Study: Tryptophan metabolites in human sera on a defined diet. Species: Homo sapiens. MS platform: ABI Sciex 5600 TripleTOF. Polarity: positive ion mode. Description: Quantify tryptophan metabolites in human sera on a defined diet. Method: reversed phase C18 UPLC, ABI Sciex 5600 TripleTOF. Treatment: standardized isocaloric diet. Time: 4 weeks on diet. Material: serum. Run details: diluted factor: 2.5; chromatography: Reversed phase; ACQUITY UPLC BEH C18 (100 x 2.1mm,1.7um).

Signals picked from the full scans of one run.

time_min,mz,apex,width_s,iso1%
15.56,411.313,5.2e2,28,-
15.56,435.322,3.5e2,25,-
15.56,489.414,2.5e2,23,-
15.56,400.324,2.4e2,14,-
15.56,451.417,2.0e2,23,-
15.56,449.413,1.6e2,23,-
15.56,416.832,1.1e2,18,-
15.56,395.325,1.1e2,21,-
15.56,195.142,1.0e2,14,-
15.60,416.323,2.9e2,18,-
15.60,283.206,2.2e2,11,-
15.60,311.291,2.1e2,32,-
15.60,255.223,1.8e2,7,-
15.60,443.345,1.8e2,14,-
15.60,405.341,1.2e2,14,-
15.60,480.393,7.5e1,18,-
15.64,474.405,2.7e2,11,-
15.64,490.377,1.5e2,16,-
15.64,378.362,1.3e2,28,-
15.64,305.278,1.2e2,28,-
15.64,239.176,1.1e2,14,-
15.64,211.190,6.9e1,14,-
15.64,99.976,6.9e1,64,-
15.64,115.974,6.2e1,41,-
15.64,275.193,4.4e1,11,-
15.68,423.317,6.7e2,9,-
15.68,331.301,6.3e2,9,-
15.68,467.356,4.1e2,9,31
15.68,427.356,3.9e2,23,-
15.68,321.276,3.7e2,16,30
15.68,489.382,3.1e2,23,51
15.68,424.326,2.9e2,9,-
15.68,463.395,2.6e2,21,-
15.68,475.362,2.1e2,9,50
15.68,257.204,1.8e2,28,-
15.68,443.392,1.4e2,25,-
15.68,351.246,1.3e2,18,-
15.68,352.238,1.2e2,28,-
15.68,473.711,1.2e2,21,-
15.68,372.362,1.1e2,57,-
15.68,417.341,1.0e2,16,-
15.68,412.315,8.9e1,23,-
15.72,367.377,3.4e2,16,-
15.72,291.301,2.4e2,18,-
15.72,200.186,1.8e2,7,-
15.72,283.295,1.8e2,25,-
15.72,265.281,1.8e2,23,-
15.72,298.315,1.5e2,23,-
15.72,383.333,1.5e2,21,-
15.72,221.176,1.4e2,48,-
15.72,486.904,1.3e2,16,-
15.72,447.430,1.0e2,23,-
15.72,214.203,6.9e1,18,-
15.72,187.080,6.5e1,46,-
15.72,103.963,6.3e1,18,-
15.76,279.263,5.8e2,21,-
15.76,198.205,4.3e2,7,-
15.76,184.187,4.2e2,12,-
15.76,223.192,3.8e2,14,-
15.76,436.394,3.6e2,21,-
15.76,224.224,3.6e2,44,-
15.76,350.240,3.1e2,9,-
15.76,398.384,3.0e2,53,-
15.76,335.164,2.9e2,62,-
15.76,425.331,2.6e2,21,-
15.76,295.183,2.5e2,16,-
15.76,109.110,2.4e2,11,-
15.76,207.194,2.1e2,14,-
15.76,163.164,2.1e2,39,-
15.76,339.216,2.1e2,18,-
15.76,385.371,2.0e2,9,-
15.76,161.148,2.0e2,32,-
15.76,371.308,1.8e2,55,-
15.76,179.161,1.4e2,41,-
15.76,279.126,1.4e2,25,-
15.76,364.334,1.3e2,18,-
15.76,319.229,1.2e2,25,-
15.76,372.145,1.2e2,12,-
15.76,270.310,1.0e2,21,-
15.76,321.349,1.0e2,14,-
15.76,97.108,7.0e1,48,-
15.79,170.171,3.1e2,9,-
15.79,466.232,1.8e2,12,-
15.79,262.282,1.0e2,37,-
15.79,167.159,9.4e1,34,-
15.79,203.200,8.7e1,30,-
15.79,193.142,7.7e1,69,-
15.79,478.892,7.1e1,14,-
15.83,393.133,5.7e2,9,-
15.83,493.174,5.0e2,9,-
15.83,487.360,3.6e2,25,-
15.83,297.312,3.2e2,34,-
15.83,409.343,2.7e2,21,-
15.83,415.201,1.6e2,9,-
15.83,420.367,1.4e2,94,-
15.83,399.352,1.4e2,28,-
15.83,323.264,1.1e2,21,-
15.83,459.361,1.0e2,21,-
15.83,340.329,1.0e2,16,-
15.83,351.289,9.4e1,21,-
